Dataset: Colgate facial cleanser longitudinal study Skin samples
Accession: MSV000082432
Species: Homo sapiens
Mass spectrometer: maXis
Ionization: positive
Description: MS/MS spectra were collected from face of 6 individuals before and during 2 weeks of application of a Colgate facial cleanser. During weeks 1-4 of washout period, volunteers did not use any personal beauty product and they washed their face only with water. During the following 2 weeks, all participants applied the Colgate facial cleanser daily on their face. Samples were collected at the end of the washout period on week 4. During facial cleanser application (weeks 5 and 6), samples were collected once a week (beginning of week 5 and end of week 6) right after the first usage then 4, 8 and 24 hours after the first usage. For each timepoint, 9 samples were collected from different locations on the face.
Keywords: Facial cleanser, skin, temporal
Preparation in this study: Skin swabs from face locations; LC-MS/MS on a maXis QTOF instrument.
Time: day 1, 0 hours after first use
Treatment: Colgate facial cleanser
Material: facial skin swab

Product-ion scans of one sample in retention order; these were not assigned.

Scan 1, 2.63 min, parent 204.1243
over 30%: [97.9945	158.1174]
10 to 30%: [185.0469	186.1132]

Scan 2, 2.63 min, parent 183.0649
over 30%: [123.0440	159.9727	170.0533	183.0666]
10 to 30%: [97.9648	98.9770	107.0514	147.0810	155.0745	169.0480]

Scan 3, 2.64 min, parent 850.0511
over 30%: [807.9989	809.0024	850.0468]
10 to 30%: [254.9752	339.9412	341.0708	357.9563	359.0822	523.9514	583.9816]

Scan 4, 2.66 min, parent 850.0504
over 30%: [807.9977	850.0497]
10 to 30%: [319.9421	431.9553	563.9614	675.9695	809.0115	809.9924]
up to 10%: [257.9364	543.9604]

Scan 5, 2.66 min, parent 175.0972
over 30%: [175.0968]
10 to 30%: [111.0845]

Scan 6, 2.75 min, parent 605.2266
over 30%: [455.1054	605.2184]
10 to 30%: [265.1317	303.1676	323.1503	345.1105	355.1990	371.1029	424.1991	446.1826]

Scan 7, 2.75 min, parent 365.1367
over 30%: [365.1387]
10 to 30%: [247.1486	330.1905	347.1512	348.1969	349.1724	363.1882]
up to 10%: [167.0682	247.1060	349.2108]

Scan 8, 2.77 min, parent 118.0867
over 30%: [118.0849]
10 to 30%: [118.1218]

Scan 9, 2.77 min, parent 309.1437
over 30%: [309.1454]
10 to 30%: [125.1049	202.1635	228.0391	228.9992	293.1227	307.1477]
up to 10%: [225.1147	234.9834	264.0909]

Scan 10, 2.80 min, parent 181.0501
over 30%: [181.0512]
10 to 30%: [110.0357	159.9724]
up to 10%: [131.9738]

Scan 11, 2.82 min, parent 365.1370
over 30%: [365.1352]
10 to 30%: [139.0774	149.0209	187.1106	221.1481	243.1005	274.1584	342.1730	349.2059]
up to 10%: [209.1202]

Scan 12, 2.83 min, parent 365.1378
over 30%: [365.1335]
10 to 30%: [121.0382	167.0723	318.1626	319.1607	341.1818	363.1361]
up to 10%: [197.0842	235.0957	243.0953]

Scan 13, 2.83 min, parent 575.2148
over 30%: [575.2155]
10 to 30%: [337.1082]
up to 10%: [167.0715	184.1134	288.0494	307.1550	351.2348	519.1610	556.2749	571.3209]

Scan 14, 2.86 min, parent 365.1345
over 30%: [365.1383]
10 to 30%: [319.0520	363.1815]
up to 10%: [176.1462	203.1096	208.0231	263.1229	268.1886	308.0796	346.2085]

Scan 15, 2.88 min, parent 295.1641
over 30%: [295.1642]
10 to 30%: [139.0506]
up to 10%: [97.0699	109.0991	113.0600	133.0820	140.0564	145.0580	151.0783	195.0624]

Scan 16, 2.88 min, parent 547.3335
over 30%: [291.1208	547.3376]
10 to 30%: [133.0869	184.0957	265.1088	319.1839	353.2196	364.1564	399.1103	545.1919]

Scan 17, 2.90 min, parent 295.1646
over 30%: [295.1646]
10 to 30%: [139.0496]
up to 10%: [98.9752	123.1145	133.0885	167.1460	181.0503	197.9884	211.0776	279.1438]

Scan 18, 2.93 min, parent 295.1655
over 30%: [295.1643]
10 to 30%: [131.0484	133.0901	163.0759	167.0711	195.0839	203.0954	211.0738	293.1434]
up to 10%: [115.0779]

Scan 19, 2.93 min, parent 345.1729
over 30%: [133.0662	137.0642	163.0719	164.0742	175.0765	181.0535	193.1168	281.1780	295.1379	327.1497]

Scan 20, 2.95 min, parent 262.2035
over 30%: [227.1682	228.1666]
10 to 30%: [100.0726	181.1029	203.0732	213.0044	216.1340	227.1291	234.0744	255.9789]

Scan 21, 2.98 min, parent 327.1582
over 30%: [109.0983	133.0688	137.0603	163.0741	187.0827	267.2708	291.1534	295.1399	325.1873]
10 to 30%: [133.0852]

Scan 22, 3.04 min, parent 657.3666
over 30%: [657.3744]
10 to 30%: [181.0497	193.1218	283.1038	311.1351	343.1102	354.1685	365.1349	439.0250	477.1295]

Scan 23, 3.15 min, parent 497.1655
over 30%: [497.1700]
10 to 30%: [233.1154	304.0925	344.0956	357.1157]
up to 10%: [253.1378	286.1572	307.1681	382.1655	494.2580]

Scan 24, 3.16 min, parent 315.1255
over 30%: [149.0598]
10 to 30%: [81.0687	105.0313	163.0368	175.1542	181.0483	198.0721	251.0674	267.1712	283.0941]

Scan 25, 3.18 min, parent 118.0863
over 30%: [118.0879]

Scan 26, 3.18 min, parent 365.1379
over 30%: [365.1385]
10 to 30%: [127.0806	148.0516	216.1864	223.0927	272.1436	289.0974	327.2309	349.1949	363.2334]

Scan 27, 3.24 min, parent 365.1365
over 30%: [327.1573	365.1359]
10 to 30%: [133.0715	153.0661	181.0508	248.1547	251.1314	295.1747	309.2174	363.2065]

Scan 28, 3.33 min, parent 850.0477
over 30%: [807.9921	850.0485]
10 to 30%: [223.9377	247.1359	416.6674	451.9603	563.9611	675.9663	695.9886	809.0170]

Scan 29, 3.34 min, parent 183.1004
over 30%: [84.0511	97.9680	159.9674	183.0994]
10 to 30%: [117.9757	127.9226	142.0510	177.9788]

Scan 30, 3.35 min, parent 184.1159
over 30%: [161.0998]
10 to 30%: [115.9387	115.9897	162.0994	170.0464]

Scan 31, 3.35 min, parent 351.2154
over 30%: [351.2123]
10 to 30%: [333.2094	349.2000]
up to 10%: [106.0528	112.0481	177.1104	212.1388	290.0414	315.1906	323.1485]

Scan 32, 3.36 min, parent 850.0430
over 30%: [808.0036]
10 to 30%: [523.9614	675.9897	809.0053	810.0025]
up to 10%: [256.9685	277.9479	299.1345	543.9606	677.0026]

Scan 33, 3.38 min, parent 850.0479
over 30%: [807.9971	850.0464]
10 to 30%: [342.9170	543.9718	675.9719	809.0138]
up to 10%: [154.9990	452.9298	505.1617	676.9930]

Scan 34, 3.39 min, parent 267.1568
over 30%: [267.1535]
10 to 30%: [99.0396	127.0731	151.1189	185.1125	235.1346]
up to 10%: [251.2426]

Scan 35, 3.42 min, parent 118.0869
over 30%: [118.0851]
10 to 30%: [117.0932	117.9642]
up to 10%: [117.2503	118.1738]

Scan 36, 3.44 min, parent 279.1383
over 30%: [158.1135	163.1089	197.0784	211.0758	218.0988	225.0950	232.1671	235.1798	262.2256]
10 to 30%: [233.0706]

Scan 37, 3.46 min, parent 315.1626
over 30%: [149.0603	279.1422]
10 to 30%: [107.0479	150.0707	161.0993	185.1315	211.0693	239.1657	281.1522	313.3320]

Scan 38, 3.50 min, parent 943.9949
over 30%: [944.0021]
10 to 30%: [155.1146	269.1271	355.1824	357.2215	677.2167	835.3508]
up to 10%: [241.1033	547.1860	726.2332]

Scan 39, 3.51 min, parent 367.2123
over 30%: [365.1945	367.2173]
10 to 30%: [101.0640	121.0393	178.0649	181.0842	279.1641	299.2012	350.3216	365.1444]

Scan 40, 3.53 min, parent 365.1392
over 30%: [365.1446]
10 to 30%: [99.0494	107.0470	125.0952	207.0970	252.2094	257.0141	287.0435	363.1635	363.2183]

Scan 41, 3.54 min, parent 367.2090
over 30%: [307.1512	365.1245	365.1875	367.2047]
10 to 30%: [162.0961	169.0654	267.1700	287.1703	348.1725	349.1972]

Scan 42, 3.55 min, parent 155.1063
over 30%: [119.0874	137.0979	155.1089]
10 to 30%: [93.0696	95.0865	109.1068	127.1089	131.9546	131.9790]

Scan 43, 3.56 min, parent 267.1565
over 30%: [139.0761	267.1551]
10 to 30%: [91.0503	127.0765	167.1100	175.1146	180.0702	183.1037	221.1563	240.1481]

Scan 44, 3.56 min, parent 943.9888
over 30%: [943.9957]
10 to 30%: [131.0820	175.0809	835.2655]
up to 10%: [177.0576	221.1180	352.1281	355.1256	586.2468	744.1403]

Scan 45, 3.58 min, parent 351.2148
over 30%: [351.2121]
10 to 30%: [195.0918	257.1861	349.1931]
up to 10%: [174.1140	189.1267	274.1434	306.1745	328.1573	333.1286]

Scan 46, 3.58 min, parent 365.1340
over 30%: [365.1348]
10 to 30%: [97.0663	99.0447	137.1015	183.1037	347.2181	349.2016	359.9850	363.2378]
up to 10%: [251.1291]

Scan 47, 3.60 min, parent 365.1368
over 30%: [365.1390]
10 to 30%: [349.1923]
up to 10%: [165.0902	209.0638	252.1344	327.2340	329.2197	349.2895	353.1411	363.2297]

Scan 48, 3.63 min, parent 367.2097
over 30%: [85.0648	193.1310	249.1571	294.1619	294.2079	307.1508	349.2467	351.1885	365.1395	365.1953]

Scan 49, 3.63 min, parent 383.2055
over 30%: [123.0405	209.0792	381.1877	383.2010]
10 to 30%: [86.0942	107.0842	113.0594	262.2140	284.1242	335.1240]

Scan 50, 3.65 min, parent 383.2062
over 30%: [123.0459	219.1032	225.1062	235.0688	254.2473	381.2305	383.2045]
10 to 30%: [169.0498	207.1022	277.1462]

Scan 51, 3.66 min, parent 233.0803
over 30%: [233.0783]
10 to 30%: [174.1169	175.1149	191.0628]
up to 10%: [190.0571]

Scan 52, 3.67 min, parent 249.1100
over 30%: [249.1121]
10 to 30%: [123.0826	225.0874]
up to 10%: [215.0236]

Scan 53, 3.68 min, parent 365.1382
over 30%: [363.1837	365.1380]
10 to 30%: [95.0510	115.0801	150.1094	167.0719	207.0860	249.1510	347.2551	363.2218]

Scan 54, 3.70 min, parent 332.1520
over 30%: [149.0624	167.0702	330.1892]
10 to 30%: [99.0786	133.0605	239.2329	276.2042	284.1524	313.2347	315.1980]

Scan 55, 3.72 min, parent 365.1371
over 30%: [365.1358]
10 to 30%: [95.0505	127.0695	165.0828	167.0714	199.1468	225.1052	247.1369	275.2023	363.2255]

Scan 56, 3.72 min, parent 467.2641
over 30%: [133.0855	465.2687	467.2595]
10 to 30%: [111.0778	187.1159	207.0975	251.1763	263.0009	410.2210	446.2885]

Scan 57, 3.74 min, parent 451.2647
over 30%: [449.2498	451.2688]
10 to 30%: [161.0648	162.0679	195.1354	212.1565	251.1230	297.1343	349.1962	433.2680]

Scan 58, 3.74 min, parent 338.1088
over 30%: [338.1106]
10 to 30%: [235.1350	322.1685]
up to 10%: [183.0365	245.1400	277.1371	285.1923	321.1742	322.3101	331.2164]

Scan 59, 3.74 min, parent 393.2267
over 30%: [162.1378	171.1236	181.0728	223.1734	236.1844	261.1503	333.2010	386.2515	391.2065	391.2350]

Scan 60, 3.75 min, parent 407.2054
over 30%: [95.0510	161.1009	249.1027	405.1939	407.2102]
10 to 30%: [181.1723	193.0857	291.1698	341.2319	405.2424]

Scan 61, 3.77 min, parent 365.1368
over 30%: [365.1382]
10 to 30%: [115.0779	167.0674]
up to 10%: [123.0449	177.0915	182.0949	204.0710	273.2332	295.1563	346.1492]

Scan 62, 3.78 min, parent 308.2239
over 30%: [308.2277]
10 to 30%: [93.0685	107.0706	149.0950	159.0814	161.1311	180.1053	191.1482	215.1824	291.2008]

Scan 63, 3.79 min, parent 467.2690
over 30%: [163.0764	465.2545	467.2688]
10 to 30%: [125.0721	139.0661	183.1124	189.1082	253.0974	417.2640	447.9863]

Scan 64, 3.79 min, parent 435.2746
over 30%: [95.0506	135.0795	185.1074	281.1493	299.1143	308.1054	325.2386	410.1135	417.2543	433.2360]

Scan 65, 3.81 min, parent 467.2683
over 30%: [465.2470	467.2708]
10 to 30%: [140.0676	225.1370	268.1273	283.1544	325.1624	375.1060	449.2671	464.2336]

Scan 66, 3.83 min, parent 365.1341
over 30%: [96.9265	119.0898	135.0851	165.1328	181.0795	235.1267	248.1024	251.1290	289.1464	333.1229]

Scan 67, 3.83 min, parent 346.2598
over 30%: [161.0614	211.1643	293.2149	311.2215	312.2312]
10 to 30%: [95.0842	195.1011	217.1876	269.1422	319.1663]

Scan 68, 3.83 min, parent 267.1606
over 30%: [126.0993	129.0877	189.1333	243.0697	249.1496	251.2390]
10 to 30%: [171.1395	225.0256	225.9691	237.1448]

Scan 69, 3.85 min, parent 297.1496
over 30%: [139.1088	163.1109	209.1207	221.1885	233.0963	237.0888	237.2254	238.0809	257.2462	279.1339]

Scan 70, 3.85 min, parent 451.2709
over 30%: [451.2698]
10 to 30%: [165.0682	185.0814	251.1274	449.2554]
up to 10%: [233.0724	280.0434	333.1862	337.1065	414.2280]

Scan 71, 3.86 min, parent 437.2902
over 30%: [435.2748	437.2917]
10 to 30%: [146.1078	165.0538	173.0620	181.0560	192.0735	211.1360	244.0540	419.2916]

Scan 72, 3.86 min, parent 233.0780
over 30%: [233.0808]
10 to 30%: [95.0862	125.0988	135.0155	229.9942]

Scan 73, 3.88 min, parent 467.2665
over 30%: [465.2460	467.2721]
10 to 30%: [209.1187	239.1264	251.1287	251.1729	262.2174	266.1487	323.1436	449.2304]

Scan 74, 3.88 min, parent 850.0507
over 30%: [808.0063	850.0430]
10 to 30%: [543.9686	675.9834	809.0036]
up to 10%: [300.2045	451.9614	523.9508	635.9695	652.2182]

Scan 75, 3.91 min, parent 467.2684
over 30%: [465.2504	467.2727]
10 to 30%: [139.0463	251.1263	251.1638	257.0453	374.2362	449.2515]
up to 10%: [211.1275	284.1424]

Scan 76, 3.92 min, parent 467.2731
over 30%: [465.2478	467.2707]
up to 10%: [133.0854	139.0512	175.1163	184.0707	195.1022	251.1629	252.1635	291.1570]

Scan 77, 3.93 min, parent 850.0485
over 30%: [807.9985	850.0524]
10 to 30%: [675.9860	809.0012]
up to 10%: [191.0721	210.9223	217.1047	319.9308	410.2681	461.0093]

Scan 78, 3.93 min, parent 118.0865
over 30%: [118.0861]
10 to 30%: [118.0406]

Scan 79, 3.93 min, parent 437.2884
over 30%: [435.2339	435.2623	437.2862]
10 to 30%: [419.2861]
up to 10%: [133.0885	137.0931	177.0890	217.1466	279.1552	377.2213]

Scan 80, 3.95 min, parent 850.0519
over 30%: [808.0044]
10 to 30%: [675.9816	809.0056	850.0455]
up to 10%: [328.9778	431.9535	543.9713	563.9536	563.9979	583.9681]

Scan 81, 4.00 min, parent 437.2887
over 30%: [437.2895]
10 to 30%: [435.2353	435.2751]
up to 10%: [135.1175	160.1097	161.0599	209.0810	279.1629	401.2206	407.1669]

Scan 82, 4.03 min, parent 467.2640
over 30%: [251.1275	465.2823	467.2624]
10 to 30%: [109.0624	143.1068	179.0677	249.1532	252.1278	349.1479	465.2342]

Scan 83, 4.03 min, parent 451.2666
over 30%: [451.2701]
10 to 30%: [335.1928	449.2079	449.2509]
up to 10%: [99.0435	114.1092	225.1174	359.2496	393.2275	413.2599]

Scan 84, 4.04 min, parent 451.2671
over 30%: [449.2509	451.2645]
10 to 30%: [251.1269	262.1175	289.1718	307.1499	325.2130	335.1802	393.2163	394.2227]

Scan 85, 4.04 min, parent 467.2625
over 30%: [251.1260	465.2608]
10 to 30%: [110.0702	151.1120	159.0851	281.1602	293.1410	331.1862	354.0166	464.2731]

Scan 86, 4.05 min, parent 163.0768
over 30%: [105.0331	163.0749]
up to 10%: [93.0610]

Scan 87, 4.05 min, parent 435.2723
over 30%: [435.2722]
10 to 30%: [261.1088	433.2568]
up to 10%: [109.0624	111.0453	151.0386	227.1335	251.1384	390.1479	433.2222]

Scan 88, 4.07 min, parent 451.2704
over 30%: [449.2568	451.2694]
10 to 30%: [139.0463	151.0386	335.1904	336.1938	377.1892]
up to 10%: [171.0981	292.1290	349.1756]

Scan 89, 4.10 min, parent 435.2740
over 30%: [435.2741]
10 to 30%: [422.9445	433.2505]
up to 10%: [97.0256	120.0609	247.1278	261.1158	321.1808	336.1817	379.2547]

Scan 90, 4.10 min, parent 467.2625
over 30%: [121.1027	139.1161	159.0523	177.0188	209.1211	251.1325	263.1316	379.2334	465.2537	465.2888]

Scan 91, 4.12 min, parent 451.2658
over 30%: [451.2700]
10 to 30%: [251.1250	310.1740	449.2570]
up to 10%: [196.1035	207.1030	309.1855	335.1839	393.2272	449.2180]

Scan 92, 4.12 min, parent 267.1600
over 30%: [145.0173	149.1341	163.1245	167.1411	179.0642	209.1902	227.0583	249.0676]
10 to 30%: [169.8333	178.1461]

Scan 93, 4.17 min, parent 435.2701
over 30%: [435.2731]
10 to 30%: [167.0744	183.0652	403.1434	433.2705]
up to 10%: [184.0785	207.1383	293.0963	294.1966	417.2584]

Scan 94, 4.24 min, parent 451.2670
over 30%: [449.2525	451.2666]
10 to 30%: [275.1299	323.1910	345.0779	365.1569	392.2154	413.1197	449.1511	449.2915]

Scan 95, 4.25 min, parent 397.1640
over 30%: [175.0381	245.1200	397.1682]
10 to 30%: [123.0695	139.1042	162.1066	189.0566	246.1256	325.1767	377.1899]

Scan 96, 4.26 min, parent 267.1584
over 30%: [135.1142	267.1558]
10 to 30%: [123.1214	125.0936	154.0663	207.0620	209.1155	233.1932	239.1479	249.1533]

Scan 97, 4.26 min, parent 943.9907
over 30%: [164.0731	207.0644	298.0557	943.9998]
10 to 30%: [190.0534	279.0940	313.1002	535.3079	549.3046	683.0627]

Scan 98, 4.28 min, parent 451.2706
over 30%: [449.2532	451.2703]
10 to 30%: [121.0401	207.0947	227.1265	244.1320	245.1361	309.1690	397.2173	449.2907]

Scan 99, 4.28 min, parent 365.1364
over 30%: [365.1374]
10 to 30%: [87.0446	109.1000	167.0730	177.0857	189.1131	245.0629	265.1380	305.1404	341.2491]

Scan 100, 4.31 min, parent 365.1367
over 30%: [167.0710	365.1372]
10 to 30%: [199.1538	232.0334	238.1105	265.1451	292.1461	304.1758	334.1342	363.2146]

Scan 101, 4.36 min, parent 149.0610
over 30%: [149.0587]
10 to 30%: [93.0718]
up to 10%: [82.3827]

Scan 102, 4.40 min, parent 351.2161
over 30%: [351.2213]
10 to 30%: [109.1039	125.0992	165.0584	252.1264	315.2105	349.1843]
up to 10%: [303.1981	304.1790	323.2437]

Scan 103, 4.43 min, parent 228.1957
over 30%: [228.1979]
10 to 30%: [105.0341	125.0992	149.0593	210.1066	211.1755]

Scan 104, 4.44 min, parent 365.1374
over 30%: [365.1362]
10 to 30%: [167.0720	173.0983	225.0784	249.1164	280.1575	307.1915	329.1908	349.1895	363.1768]

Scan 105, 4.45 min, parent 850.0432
over 30%: [807.9940]
10 to 30%: [808.9963	850.0386]
up to 10%: [228.9127	232.9246	247.1003	249.9530	328.1784	431.9390	675.9762]

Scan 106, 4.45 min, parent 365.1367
over 30%: [363.2280	365.1387]
10 to 30%: [123.0491	125.0990	139.0404	173.0963	239.1242	270.1930	320.1969	322.2113]

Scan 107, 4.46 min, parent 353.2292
over 30%: [353.2318]
10 to 30%: [177.1338	193.1272	351.2128]
up to 10%: [101.0656	121.1009	163.1121	223.1364	278.1865	299.2044]

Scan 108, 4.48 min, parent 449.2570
over 30%: [153.0890	153.1288	431.2509	447.2366	447.2648]
10 to 30%: [137.0570	251.1201	284.1272	331.2209	375.2154]

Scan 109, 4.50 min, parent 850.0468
over 30%: [808.0019	850.0497]
10 to 30%: [675.9941	808.9964]
up to 10%: [423.1372	451.9511	543.9731	563.9798	676.9754	847.4925]

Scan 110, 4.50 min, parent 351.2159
over 30%: [351.2125]
10 to 30%: [149.0983	257.1511	291.1995	328.1744	349.2040]
up to 10%: [161.0969	300.1495	311.0828	333.2527]

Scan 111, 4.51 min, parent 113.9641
over 30%: [93.0322]
10 to 30%: [113.9639]

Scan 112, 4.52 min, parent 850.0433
over 30%: [807.9952	850.0439]
10 to 30%: [675.9861	809.0062]
up to 10%: [91.0585	230.9326	276.1335	409.9698	451.9601	543.9550]

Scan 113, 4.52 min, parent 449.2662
over 30%: [449.2634]
10 to 30%: [95.0873	175.1173	241.1456	245.1380	247.1365	338.1672	349.1873	385.0866	447.2405]

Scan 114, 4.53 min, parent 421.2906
over 30%: [419.2757	421.2949]
10 to 30%: [217.1998	220.1064	237.0678	282.1753	322.0841	403.2452	403.2899	419.2241]

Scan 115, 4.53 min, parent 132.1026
over 30%: [132.1039]
10 to 30%: [114.0573]

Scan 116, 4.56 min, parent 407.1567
over 30%: [175.1502	191.1085	207.1496	327.2520	333.1904	350.2871	371.2392	405.2678	407.1510]
10 to 30%: [229.1428]

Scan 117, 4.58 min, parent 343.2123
over 30%: [163.0786	240.2336	343.2124]
10 to 30%: [99.0810	105.0321	161.0711	207.0519	241.2325	264.0767	271.2222]

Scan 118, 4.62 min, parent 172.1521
over 30%: [100.0819	114.0923	128.1074	142.1219	168.1410	170.1536	172.1515]
10 to 30%: [97.9933	117.0731	126.0908]
